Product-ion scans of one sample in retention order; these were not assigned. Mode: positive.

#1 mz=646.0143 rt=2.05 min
152.0530 (8), 318.0435 (7), 330.0555 (8), 330.9854 (8), 354.0993 (10), 406.9316 (9), 407.8957 (9), 407.9962 (9), 417.9656 (9), 504.1015 (8), 512.7579 (8), 513.2131 (8), 533.9323 (8), 561.0794 (9), 586.0969 (8), 622.0103 (8), 622.0450 (9), 644.0089 (100)

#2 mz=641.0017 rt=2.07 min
227.8522 (23), 366.8478 (24), 455.9714 (32), 464.8467 (24), 475.9788 (23), 477.2040 (26), 511.7669 (24), 518.0019 (77), 540.0088 (59), 541.9915 (31), 582.0096 (56), 583.0174 (23), 602.0150 (100), 603.0192 (54), 603.0748 (26), 614.7650 (26), 619.9583 (27), 622.0248 (27)

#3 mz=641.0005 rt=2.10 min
254.9221 (14), 256.9471 (11), 288.9251 (12), 316.9124 (12), 337.9958 (12), 437.1910 (12), 457.9810 (12), 493.8323 (13), 501.9946 (12), 517.9946 (26), 537.9945 (15), 560.9548 (12), 581.9932 (20), 582.0223 (15), 597.2943 (13), 602.0227 (100), 603.0173 (17), 619.9748 (18)

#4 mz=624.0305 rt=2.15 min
477.9886 (5), 540.0049 (12), 622.0280 (100)

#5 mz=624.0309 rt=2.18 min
477.9869 (4), 540.0043 (13), 558.0155 (4), 622.0276 (100)

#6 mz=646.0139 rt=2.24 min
112.0499 (10), 260.0028 (11), 300.8728 (12), 311.8909 (10), 328.9683 (11), 331.2173 (11), 367.8740 (10), 369.3872 (10), 407.9320 (10), 421.1291 (10), 433.8477 (13), 490.8935 (10), 496.8400 (12), 535.3959 (10), 602.0095 (12), 622.0341 (26), 644.0087 (100), 646.0153 (22)

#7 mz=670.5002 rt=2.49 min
101.0062 (15), 142.1029 (14), 209.0253 (15), 240.1351 (14), 255.1476 (18), 396.8849 (17), 402.9306 (16), 421.2063 (14), 439.1572 (14), 472.7796 (18), 539.9990 (15), 573.2600 (15), 574.5091 (16), 588.0979 (16), 602.0113 (25), 622.0273 (100), 623.0402 (35), 624.0214 (23)

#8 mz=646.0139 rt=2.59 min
150.0863 (10), 258.1414 (10), 312.1368 (10), 320.8215 (10), 337.2021 (10), 374.1645 (10), 427.1086 (11), 446.2045 (10), 459.7800 (11), 471.1842 (11), 491.7910 (10), 530.2274 (11), 532.8842 (11), 565.2022 (11), 590.7651 (10), 600.3329 (12), 602.0183 (10), 644.0077 (100)

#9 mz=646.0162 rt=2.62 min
136.1036 (10), 156.0820 (11), 172.0742 (10), 243.9435 (10), 320.8250 (10), 421.4923 (11), 433.7062 (11), 461.8691 (10), 468.0918 (11), 471.8237 (10), 502.3735 (10), 535.6580 (10), 544.0787 (10), 586.5786 (10), 603.2916 (11), 613.6254 (10), 624.0270 (11), 644.0092 (100)

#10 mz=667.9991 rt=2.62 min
193.0511 (8), 230.1138 (9), 270.1539 (10), 447.0962 (10), 477.9875 (14), 485.8947 (10), 525.2394 (11), 540.0093 (29), 560.5749 (9), 582.0229 (8), 602.0093 (13), 604.0251 (8), 622.0269 (100), 623.0227 (39), 624.0381 (9), 637.6531 (9), 649.2237 (9), 666.3556 (11)

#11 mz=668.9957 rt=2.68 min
166.0707 (7), 218.1491 (7), 306.0626 (7), 384.1158 (8), 403.3983 (7), 441.0152 (7), 472.8273 (7), 476.7692 (7), 510.6778 (7), 516.8172 (7), 522.0233 (7), 540.0039 (15), 543.6100 (9), 590.5959 (8), 602.0236 (15), 622.0303 (100), 623.0258 (19), 640.0023 (7)

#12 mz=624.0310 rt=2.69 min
477.9881 (6), 540.0046 (15), 558.0135 (4), 622.0281 (100)

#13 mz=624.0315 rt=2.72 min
477.9886 (4), 540.0046 (13), 558.0137 (4), 622.0283 (100)

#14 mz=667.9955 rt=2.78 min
141.1059 (8), 276.6927 (7), 359.0183 (7), 380.1474 (7), 391.2120 (7), 408.8205 (7), 447.8665 (7), 475.9785 (10), 506.9471 (7), 519.7213 (7), 540.0073 (12), 553.1498 (6), 570.4706 (7), 576.8105 (6), 603.2915 (6), 614.9965 (10), 622.0284 (100), 623.0255 (11)

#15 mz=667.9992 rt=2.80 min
112.0540 (8), 287.1685 (6), 351.9528 (6), 362.2082 (6), 374.9194 (7), 415.9790 (8), 425.0956 (6), 440.9106 (6), 502.7438 (7), 509.1318 (7), 540.0082 (13), 553.0984 (8), 562.6785 (6), 582.0085 (7), 602.0057 (9), 612.8368 (8), 622.0259 (100), 623.0267 (27)

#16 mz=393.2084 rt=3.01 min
107.0466 (4), 110.0727 (6), 120.0784 (5), 130.0611 (4), 136.0774 (8), 141.0650 (4), 142.0840 (5), 150.9825 (4), 266.1098 (6), 266.1487 (4), 271.9398 (4), 289.9476 (4), 289.9776 (4), 303.6858 (4), 309.9831 (4), 310.6619 (5), 329.1788 (4), 393.2092 (100)

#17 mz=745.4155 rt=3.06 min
115.0869 (16), 132.0547 (10), 147.0805 (11), 201.1279 (11), 253.1661 (17), 384.2054 (10), 398.2066 (10), 399.2458 (13), 402.6550 (10), 414.4736 (13), 444.3441 (11), 479.9118 (13), 516.8353 (12), 582.0132 (16), 622.0308 (17), 685.9849 (10), 705.9716 (17), 745.4139 (100)

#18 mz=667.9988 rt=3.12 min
130.1088 (10), 181.0598 (9), 190.0763 (8), 198.0803 (9), 212.1040 (8), 394.9411 (11), 415.9760 (9), 416.1773 (9), 456.0028 (9), 459.4517 (9), 510.0756 (9), 537.9362 (10), 540.0045 (15), 587.6495 (9), 602.0286 (10), 622.0251 (100), 623.0227 (27), 624.0144 (9)

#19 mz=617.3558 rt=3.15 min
129.1017 (25), 181.0570 (26), 215.1407 (26), 253.1709 (25), 288.9272 (22), 331.9590 (35), 358.2008 (25), 364.1907 (38), 371.9776 (22), 393.9732 (37), 399.2363 (30), 455.9831 (35), 475.9921 (46), 477.9902 (57), 516.3079 (30), 540.0059 (100), 558.0151 (62), 617.3531 (100)

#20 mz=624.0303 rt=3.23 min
477.9862 (4), 540.0048 (13), 622.0278 (100)

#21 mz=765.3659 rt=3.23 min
110.0720 (21), 111.0710 (21), 175.1177 (27), 209.1036 (21), 337.1910 (34), 365.1900 (36), 408.2341 (21), 436.2253 (34), 622.0189 (32), 651.7909 (40), 652.3077 (27), 652.8079 (20), 677.9678 (40), 695.9749 (20), 715.8358 (20), 721.9600 (20), 756.3710 (23), 765.3648 (100)

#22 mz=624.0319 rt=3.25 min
477.9876 (4), 540.0045 (11), 558.0161 (4), 622.0281 (100)

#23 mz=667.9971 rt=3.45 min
110.0687 (10), 120.0913 (11), 145.0984 (10), 241.0829 (13), 344.9095 (11), 365.6938 (13), 401.2826 (11), 478.9664 (11), 480.1737 (12), 485.6580 (10), 540.0023 (18), 549.2766 (11), 579.7495 (11), 602.0150 (16), 622.0270 (100), 623.0259 (31), 624.0214 (10), 648.7677 (11)

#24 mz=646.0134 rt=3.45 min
110.0685 (11), 129.1013 (15), 132.0845 (12), 136.0795 (11), 160.0731 (12), 208.1057 (11), 252.9020 (11), 279.1182 (11), 350.1556 (11), 364.9596 (11), 464.0018 (11), 500.4530 (12), 542.8030 (14), 549.7039 (14), 622.0269 (19), 622.6061 (11), 644.0078 (100), 644.3044 (11)

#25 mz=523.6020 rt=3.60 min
106.0503 (30), 129.1010 (25), 136.0720 (40), 158.1004 (100), 159.0880 (38), 185.0557 (31), 194.0646 (28), 203.1184 (80), 296.1380 (25), 299.1492 (26), 326.1695 (25), 338.0069 (26), 417.2500 (24), 423.1759 (26), 442.0861 (25), 478.2134 (24), 481.1556 (26), 491.2928 (24)

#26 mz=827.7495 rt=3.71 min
102.0547 (12), 129.1020 (100), 130.1053 (12), 183.1489 (15), 187.0681 (15), 201.0844 (11), 211.1438 (16), 213.0866 (25), 217.0788 (13), 226.1173 (42), 240.1331 (24), 244.1289 (24), 258.1082 (11), 313.1867 (13), 337.1478 (17), 543.2772 (11), 544.2047 (11), 619.3016 (12)

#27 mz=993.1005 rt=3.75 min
129.1006 (100), 201.0842 (30), 209.0965 (23), 213.0876 (31), 217.0861 (24), 226.1186 (29), 231.1153 (23), 240.1322 (23), 244.1288 (34), 373.1687 (27), 470.2115 (40), 544.2061 (20), 620.2982 (23), 643.2977 (32), 754.7330 (20), 831.9121 (21), 907.8352 (21), 951.4689 (25)

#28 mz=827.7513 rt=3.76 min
102.0550 (16), 129.1021 (100), 130.1062 (10), 183.1490 (15), 185.0909 (10), 187.0708 (9), 213.0876 (24), 216.1340 (13), 217.0814 (9), 226.1182 (33), 227.1217 (8), 240.1327 (22), 244.1290 (20), 258.1085 (8), 313.1858 (15), 355.1603 (8), 368.1932 (8), 544.2048 (8)

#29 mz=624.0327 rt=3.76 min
477.9896 (4), 540.0052 (11), 622.0289 (100)

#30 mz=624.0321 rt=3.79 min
477.9890 (4), 540.0059 (10), 558.0161 (4), 622.0286 (100)

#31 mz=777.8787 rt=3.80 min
133.0608 (21), 157.0643 (15), 187.1046 (14), 199.0696 (15), 227.0646 (75), 228.0727 (16), 230.1467 (15), 244.0925 (23), 245.0759 (20), 246.0760 (14), 258.1106 (15), 262.1009 (15), 288.1192 (18), 316.1140 (100), 317.1153 (23), 369.1353 (15), 387.1469 (26), 388.1516 (15)

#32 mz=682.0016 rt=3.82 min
129.0999 (14), 131.0815 (16), 136.0776 (14), 159.0911 (17), 160.0932 (20), 181.1091 (14), 209.0994 (12), 244.1285 (14), 265.1305 (14), 354.6966 (14), 372.1971 (16), 387.1725 (14), 408.2318 (15), 488.2853 (15), 522.3172 (14), 602.0270 (17), 622.0249 (100), 652.3203 (15)

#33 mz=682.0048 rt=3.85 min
110.0697 (15), 115.0884 (16), 129.1021 (13), 132.0843 (17), 159.0909 (40), 170.0571 (14), 187.0871 (12), 230.1307 (15), 244.1303 (13), 421.1725 (13), 497.2421 (15), 522.3132 (19), 523.2236 (13), 622.0262 (100), 623.0225 (21), 634.9780 (13), 655.6908 (13), 682.0146 (17)

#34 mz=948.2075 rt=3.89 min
129.1020 (22), 133.0705 (17), 187.0681 (20), 195.1156 (20), 227.0661 (48), 245.0748 (28), 286.1010 (15), 288.1191 (30), 289.1280 (20), 301.1483 (21), 316.1135 (100), 317.1205 (16), 387.1456 (81), 388.1544 (19), 502.1809 (17), 622.0335 (18), 920.7036 (16), 945.0908 (15)

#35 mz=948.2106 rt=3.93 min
129.1006 (20), 133.0585 (19), 169.0941 (14), 187.0727 (14), 227.0648 (23), 242.1535 (17), 246.0796 (17), 288.1175 (21), 301.1538 (25), 304.1129 (19), 316.1123 (71), 341.1609 (18), 387.1501 (100), 388.1559 (29), 439.1369 (14), 480.0650 (12), 502.1929 (12), 863.1874 (13)

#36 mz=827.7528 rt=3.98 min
129.1019 (100), 130.1062 (13), 139.0826 (13), 184.1106 (13), 187.0717 (12), 198.1255 (13), 212.1015 (12), 213.0865 (28), 217.0815 (16), 226.1176 (37), 240.1320 (17), 244.1280 (25), 258.1439 (13), 313.1864 (19), 344.1248 (17), 643.3058 (13), 656.3566 (18), 774.1349 (12)

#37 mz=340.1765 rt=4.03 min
127.0061 (35), 127.9161 (33), 131.0344 (37), 143.0631 (40), 152.0236 (45), 182.1218 (39), 191.1094 (35), 193.0872 (43), 202.9574 (34), 211.0474 (35), 222.0660 (35), 228.0986 (46), 234.8721 (37), 240.9192 (39), 249.9703 (41), 283.0656 (40), 316.1724 (46), 340.1767 (100)

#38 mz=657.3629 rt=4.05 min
110.0751 (4), 129.1015 (5), 136.0549 (3), 171.1097 (3), 182.1299 (3), 201.1170 (3), 211.1399 (3), 246.0994 (3), 325.1172 (3), 372.3806 (3), 413.2229 (3), 456.2749 (3), 499.3140 (3), 523.7722 (4), 602.0112 (4), 626.5456 (4), 641.8770 (3), 657.3646 (100)

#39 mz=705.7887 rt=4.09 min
106.0472 (22), 110.0700 (24), 129.1012 (100), 187.0667 (23), 203.0982 (27), 207.1123 (35), 212.1419 (24), 213.0916 (42), 216.0990 (23), 226.1172 (29), 240.1361 (28), 379.1724 (23), 456.2463 (23), 529.2422 (24), 569.2574 (36), 570.2632 (24), 602.0192 (33), 644.0108 (25)

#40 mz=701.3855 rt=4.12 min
95.0520 (2), 102.0551 (2), 112.0901 (3), 129.1019 (5), 185.1249 (3), 248.0830 (2), 286.1295 (3), 445.2174 (2), 525.2854 (3), 562.0087 (3), 622.0275 (4), 638.9659 (2), 644.0122 (8), 645.0187 (2), 648.3370 (2), 671.2846 (2), 694.6837 (2), 701.3909 (100)

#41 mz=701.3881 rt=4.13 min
102.0571 (3), 129.1019 (6), 147.0758 (5), 175.0704 (4), 195.0815 (4), 213.0789 (3), 224.1065 (3), 438.2362 (3), 442.2701 (3), 449.2873 (3), 456.2053 (4), 488.2271 (3), 530.1758 (3), 562.6221 (3), 622.0167 (4), 644.0074 (3), 675.3434 (3), 701.3902 (100)

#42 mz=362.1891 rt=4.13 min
116.9670 (49), 120.0849 (47), 190.0872 (52), 207.0906 (49), 221.0719 (50), 229.9326 (51), 260.9824 (51), 263.1733 (54), 281.0033 (46), 299.9827 (49), 313.6718 (54), 318.8533 (46), 323.2250 (57), 331.9384 (62), 359.6904 (100), 360.2414 (46), 360.6873 (46), 362.1903 (92)

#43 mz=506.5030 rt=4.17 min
101.1043 (15), 102.0537 (25), 112.1236 (15), 129.1011 (100), 140.0865 (17), 213.0861 (21), 215.1379 (15), 226.1198 (20), 240.1295 (49), 243.1321 (19), 244.1224 (29), 324.1631 (13), 344.1207 (17), 356.1610 (16), 378.7482 (15), 452.2367 (18), 478.2144 (18), 488.7791 (23)

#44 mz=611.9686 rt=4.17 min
110.0709 (26), 120.0800 (36), 129.1021 (28), 136.0752 (16), 147.1132 (22), 166.0572 (18), 192.1005 (18), 228.1667 (17), 235.1209 (46), 237.1219 (100), 238.1305 (30), 265.1178 (33), 266.1237 (18), 285.1322 (16), 441.1968 (16), 489.7499 (16), 490.2345 (22), 594.7920 (17)

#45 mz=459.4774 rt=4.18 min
110.0702 (100), 120.0803 (58), 129.1015 (18), 136.0754 (88), 147.1129 (20), 162.0990 (22), 166.0608 (22), 174.0896 (29), 192.1011 (22), 207.1225 (20), 212.1170 (19), 225.0957 (14), 235.1163 (43), 237.1243 (53), 257.1374 (29), 263.0969 (16), 382.1898 (18), 400.1600 (22)

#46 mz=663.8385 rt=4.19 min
129.1022 (38), 156.0762 (21), 158.0942 (21), 203.1209 (23), 226.1282 (18), 229.1512 (36), 230.1573 (24), 248.1957 (19), 389.1761 (19), 395.6970 (21), 412.2037 (19), 430.2365 (21), 540.0022 (26), 549.2162 (20), 602.0240 (43), 622.0268 (100), 623.0356 (18), 652.3111 (17)

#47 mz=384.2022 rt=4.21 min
103.0568 (14), 111.0368 (12), 120.0523 (12), 120.0785 (14), 142.9061 (12), 145.0195 (12), 200.1671 (12), 206.0552 (13), 221.9340 (13), 273.3168 (12), 295.1895 (28), 296.1964 (14), 312.2004 (12), 313.1991 (25), 313.9400 (13), 369.6934 (13), 381.6849 (13), 384.2029 (100)

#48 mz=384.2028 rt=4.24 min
84.8664 (18), 120.0523 (17), 133.0860 (22), 176.1077 (19), 183.1412 (18), 241.9692 (19), 253.0835 (17), 268.9929 (17), 271.9202 (17), 282.9317 (18), 283.9654 (21), 295.1932 (30), 308.0646 (17), 310.0309 (18), 313.1989 (23), 331.2216 (20), 373.9699 (19), 384.2032 (100)

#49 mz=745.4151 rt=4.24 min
129.1023 (7), 133.0814 (5), 226.1188 (8), 228.1618 (6), 231.1295 (6), 252.7407 (6), 290.1545 (4), 363.1953 (4), 383.2428 (5), 452.7025 (4), 499.2607 (5), 578.3274 (5), 622.0256 (5), 641.3679 (5), 674.8577 (5), 709.9366 (4), 741.4144 (5), 745.4160 (100)

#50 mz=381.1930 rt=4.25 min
102.0692 (33), 119.9563 (36), 144.0766 (35), 159.0324 (30), 174.0668 (29), 203.9067 (34), 211.0937 (29), 233.0636 (37), 240.1104 (31), 247.9418 (35), 288.8474 (29), 306.1638 (35), 311.1919 (44), 313.2028 (40), 328.1494 (32), 340.0039 (34), 359.2639 (33), 381.1898 (100)

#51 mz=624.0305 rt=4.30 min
477.9878 (4), 540.0044 (12), 558.0145 (4), 622.0286 (100)

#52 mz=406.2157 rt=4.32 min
119.9520 (8), 129.1028 (8), 195.0556 (8), 196.0813 (8), 221.1016 (9), 223.1036 (8), 245.1044 (9), 258.0809 (8), 296.0832 (8), 309.1519 (8), 321.2076 (14), 337.2005 (17), 339.2170 (14), 358.2460 (9), 361.9736 (9), 382.6734 (9), 403.7112 (20), 406.2155 (100)

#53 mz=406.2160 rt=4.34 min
104.9566 (12), 119.0208 (10), 119.0838 (9), 157.0807 (13), 172.1135 (10), 244.0338 (9), 261.1237 (9), 283.1503 (11), 315.2325 (9), 316.3777 (9), 319.1967 (13), 321.2143 (12), 339.2068 (14), 342.2535 (16), 381.6976 (12), 401.8770 (9), 403.7144 (10), 406.2136 (100)

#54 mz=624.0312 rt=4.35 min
477.9876 (4), 540.0049 (11), 558.0137 (4), 622.0286 (100)

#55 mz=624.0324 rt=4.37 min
477.9864 (5), 540.0059 (12), 558.0131 (4), 622.0284 (100)

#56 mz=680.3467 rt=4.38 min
129.1004 (27), 156.0791 (48), 170.0855 (18), 183.1508 (35), 235.1184 (18), 283.1326 (16), 293.1148 (17), 335.0934 (17), 357.1545 (16), 394.4786 (18), 413.9770 (20), 464.2292 (16), 522.2248 (26), 525.8923 (16), 580.2733 (23), 580.8093 (22), 622.0284 (100), 623.0215 (18)

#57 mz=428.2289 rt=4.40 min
127.9949 (6), 133.0906 (5), 176.0945 (5), 180.0757 (6), 210.0742 (5), 240.1322 (6), 240.1599 (5), 247.1277 (5), 277.0971 (5), 288.8982 (5), 303.1001 (8), 323.2325 (5), 403.7064 (5), 411.2550 (5), 420.1495 (6), 425.7259 (14), 426.2210 (7), 428.2262 (100)

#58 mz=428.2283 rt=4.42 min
98.9744 (8), 120.0773 (12), 139.0567 (7), 187.1056 (12), 189.0403 (9), 200.9985 (8), 207.0656 (9), 230.1261 (8), 245.9059 (8), 251.0778 (8), 256.1184 (8), 266.1521 (8), 267.9507 (7), 301.0973 (8), 303.1140 (8), 402.2202 (9), 425.2023 (13), 428.2296 (100)

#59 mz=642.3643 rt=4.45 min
120.0784 (33), 129.1021 (55), 141.0966 (39), 171.1154 (34), 183.1472 (42), 199.1071 (40), 222.1178 (33), 226.1198 (100), 227.1175 (31), 229.1256 (35), 325.1861 (53), 343.2138 (49), 459.2656 (47), 477.2574 (36), 495.2508 (35), 546.2941 (44), 547.3132 (37), 602.0319 (53)

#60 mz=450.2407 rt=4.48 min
104.0492 (3), 120.0785 (3), 122.0580 (4), 142.0864 (3), 181.0973 (3), 208.0655 (3), 233.0651 (7), 241.1201 (4), 302.1411 (3), 305.9653 (3), 316.1017 (4), 328.1602 (3), 341.2345 (5), 403.4505 (3), 447.2292 (8), 447.7369 (13), 448.2247 (6), 450.2404 (100)

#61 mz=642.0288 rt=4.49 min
173.1245 (31), 226.1180 (36), 227.1163 (51), 229.1182 (78), 239.1094 (33), 249.1309 (33), 274.1201 (33), 313.1575 (43), 325.1846 (41), 341.1600 (35), 412.2244 (43), 513.2690 (34), 514.2584 (39), 517.9957 (35), 546.2997 (66), 575.8461 (36), 602.0280 (100), 639.9701 (51)

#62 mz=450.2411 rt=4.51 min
136.0751 (5), 235.0955 (5), 237.1193 (5), 245.9246 (5), 251.0287 (5), 251.1233 (5), 258.9160 (5), 266.1521 (6), 268.9582 (6), 283.7089 (5), 284.1555 (5), 306.9060 (5), 321.1925 (5), 323.2226 (5), 341.2329 (6), 390.2014 (5), 415.6782 (5), 450.2419 (100)

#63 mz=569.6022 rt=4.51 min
110.0714 (43), 120.0818 (24), 136.0750 (25), 166.0592 (26), 192.0995 (22), 193.0963 (14), 195.0871 (13), 207.1241 (18), 229.1192 (16), 235.1180 (39), 237.1235 (100), 238.1262 (19), 257.1411 (17), 265.1168 (24), 283.1412 (15), 441.1931 (13), 446.7103 (13), 497.2125 (18)

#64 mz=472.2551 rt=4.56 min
131.0709 (3), 133.0538 (2), 144.0782 (4), 152.0571 (4), 166.0851 (3), 229.0447 (2), 233.0701 (3), 256.8547 (2), 262.1252 (2), 331.1704 (3), 331.6815 (3), 337.2030 (3), 447.7155 (2), 449.7518 (2), 469.2498 (5), 469.7479 (11), 470.2420 (4), 472.2538 (100)

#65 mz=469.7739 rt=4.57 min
110.0700 (62), 121.1013 (39), 125.0401 (36), 126.0525 (34), 133.0868 (48), 155.0759 (34), 174.0637 (37), 196.0810 (100), 201.1312 (35), 210.1178 (34), 222.1713 (36), 233.0715 (49), 240.1077 (38), 243.0772 (35), 277.1007 (86), 306.1465 (39), 394.7831 (42), 447.7343 (66)

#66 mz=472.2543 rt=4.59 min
117.0403 (4), 136.0841 (5), 165.0772 (4), 177.1221 (5), 203.1231 (5), 259.1820 (3), 274.9347 (3), 303.1868 (3), 311.0024 (3), 330.9422 (3), 340.7861 (3), 405.2141 (4), 427.1995 (3), 447.1558 (3), 469.2449 (8), 469.7468 (7), 470.2672 (4), 472.2548 (100)

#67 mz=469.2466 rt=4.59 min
110.0720 (35), 140.9997 (28), 152.0605 (25), 175.1187 (24), 209.1090 (33), 218.0968 (27), 224.1632 (25), 233.0695 (38), 251.0773 (26), 277.0971 (47), 291.9983 (24), 314.1480 (27), 338.6878 (24), 357.7077 (25), 359.2451 (27), 366.1127 (26), 390.8583 (26), 469.2470 (100)

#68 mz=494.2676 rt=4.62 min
129.1060 (4), 133.0872 (8), 144.0757 (3), 168.0619 (3), 205.0931 (3), 211.8751 (4), 226.1491 (3), 232.7815 (4), 233.0700 (3), 239.1679 (4), 286.1201 (3), 292.9240 (3), 359.9243 (3), 436.1995 (4), 483.8179 (3), 491.2563 (5), 491.7586 (5), 494.2661 (100)

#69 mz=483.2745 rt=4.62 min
104.0533 (51), 130.0476 (82), 133.0858 (93), 136.0875 (59), 155.0946 (57), 166.0919 (55), 177.1126 (100), 178.1207 (67), 188.1107 (59), 240.8235 (50), 256.0356 (61), 259.0859 (50), 271.9169 (55), 337.1732 (51), 366.1144 (53), 450.2625 (58), 452.2154 (52), 481.2596 (82)

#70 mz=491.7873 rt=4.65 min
129.1036 (90), 133.0865 (61), 144.0743 (42), 166.0863 (40), 221.1402 (60), 233.0608 (54), 237.1378 (47), 240.1082 (45), 284.1349 (100), 287.1385 (44), 337.8826 (41), 347.1273 (40), 392.7887 (40), 427.0927 (47), 468.1570 (43), 470.2693 (44), 471.2261 (46), 479.2325 (41)

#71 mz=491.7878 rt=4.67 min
102.0551 (51), 110.0714 (100), 144.0797 (62), 193.0651 (50), 196.0887 (54), 218.1041 (51), 237.1194 (49), 240.1140 (50), 253.1807 (50), 272.8103 (49), 277.1061 (59), 307.1641 (60), 310.1291 (52), 324.8231 (53), 363.8844 (54), 368.0841 (54), 391.1976 (51), 472.9272 (59)

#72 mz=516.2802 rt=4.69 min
104.0553 (2), 111.0409 (3), 120.0855 (2), 142.0644 (2), 152.0777 (2), 166.0888 (3), 177.1115 (4), 213.0820 (2), 244.1625 (2), 323.2279 (3), 376.1925 (2), 392.4692 (2), 415.1184 (2), 429.4773 (2), 513.2695 (7), 513.7691 (7), 514.2805 (2), 516.2808 (100)

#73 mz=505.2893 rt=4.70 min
89.0569 (17), 110.0673 (27), 124.0827 (22), 129.0991 (21), 133.0851 (70), 144.0785 (47), 166.0863 (69), 170.0933 (17), 177.1112 (100), 178.1175 (26), 179.0462 (17), 188.0998 (43), 210.1117 (25), 221.1366 (28), 309.8908 (18), 375.2033 (22), 419.2174 (23), 461.2367 (18)

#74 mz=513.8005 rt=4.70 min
133.0864 (99), 136.0782 (100), 144.0813 (70), 165.0082 (44), 175.0555 (61), 177.1116 (61), 196.0894 (45), 200.1079 (44), 213.0807 (44), 213.1371 (46), 232.1412 (71), 233.0659 (68), 237.1408 (63), 277.1004 (75), 309.1926 (45), 356.2374 (44), 359.9052 (44), 491.7357 (46)

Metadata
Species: Homo sapiens
Mass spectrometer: maXis
Study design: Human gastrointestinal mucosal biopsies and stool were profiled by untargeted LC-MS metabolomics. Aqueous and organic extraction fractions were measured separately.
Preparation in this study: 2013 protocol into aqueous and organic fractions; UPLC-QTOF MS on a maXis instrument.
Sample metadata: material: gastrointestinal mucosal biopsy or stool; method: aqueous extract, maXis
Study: Human dataset
